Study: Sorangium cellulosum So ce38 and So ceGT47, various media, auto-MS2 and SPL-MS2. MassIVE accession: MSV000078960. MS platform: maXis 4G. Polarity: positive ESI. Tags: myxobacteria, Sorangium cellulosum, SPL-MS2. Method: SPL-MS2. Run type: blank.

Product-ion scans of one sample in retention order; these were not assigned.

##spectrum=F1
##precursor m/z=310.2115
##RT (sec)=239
# m/z	intensity %
213.1581	100

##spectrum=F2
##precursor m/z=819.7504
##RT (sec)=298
# m/z	intensity %
213.1229	68
214.1254	15
266.1104	7
296.1969	11
310.1414	14
311.1392	11
326.2065	16
327.2112	6
381.2144	14
409.2076	44
410.2108	13
480.2809	19
481.2805	6
483.2859	54
483.7875	31
484.2878	14
508.2762	100
509.2767	25
510.2499	6
528.2964	7
540.3052	15
540.8126	11
541.3099	12
553.3327	10
607.3423	39
608.3479	19
609.3458	5
674.3186	6

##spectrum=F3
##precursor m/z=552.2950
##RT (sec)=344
# m/z	intensity %
183.1497	8
211.1457	9
213.0875	11
217.1343	21
229.1531	9
230.1138	100
231.1158	18
235.1430	25
240.1722	7
245.1286	25
252.1356	21
263.1399	20
264.1433	7
269.1630	5
326.2065	10
337.2232	43
338.2260	8
340.2147	5
360.1907	10
365.2168	35
366.2217	9
399.2016	20
400.2057	6
439.2876	11
440.2931	7
441.2535	6
512.2852	7
550.7918	21

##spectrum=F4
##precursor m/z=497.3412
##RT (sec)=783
# m/z	intensity %
166.0609	3
184.0740	100
185.0767	9
186.0760	2
199.0371	3
258.1103	14
282.2795	3
313.2735	11
314.2772	3
419.2524	3
454.2926	11
456.2984	2
478.3279	16
479.3299	8
497.3417	23

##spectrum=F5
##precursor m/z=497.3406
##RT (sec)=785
# m/z	intensity %
166.0628	7
184.0735	100
185.0760	6
258.1106	20
313.2743	24
454.2938	8
478.3276	26
479.3328	8
497.3431	30

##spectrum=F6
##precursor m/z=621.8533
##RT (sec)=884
# m/z	intensity %
300.2900	12
301.2934	3
322.2720	100
323.2747	21
324.2767	2

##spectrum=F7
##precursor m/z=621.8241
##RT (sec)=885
# m/z	intensity %
300.2899	11
301.2927	2
322.2718	100
323.2747	20
324.2771	3

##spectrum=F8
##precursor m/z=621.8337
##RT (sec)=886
# m/z	intensity %
300.2902	11
322.2719	100
323.2748	21
324.2784	2

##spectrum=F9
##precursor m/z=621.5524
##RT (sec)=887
# m/z	intensity %
300.2907	13
301.2912	5
321.2374	4
322.2715	100
323.2739	26
324.2765	5
621.5522	3
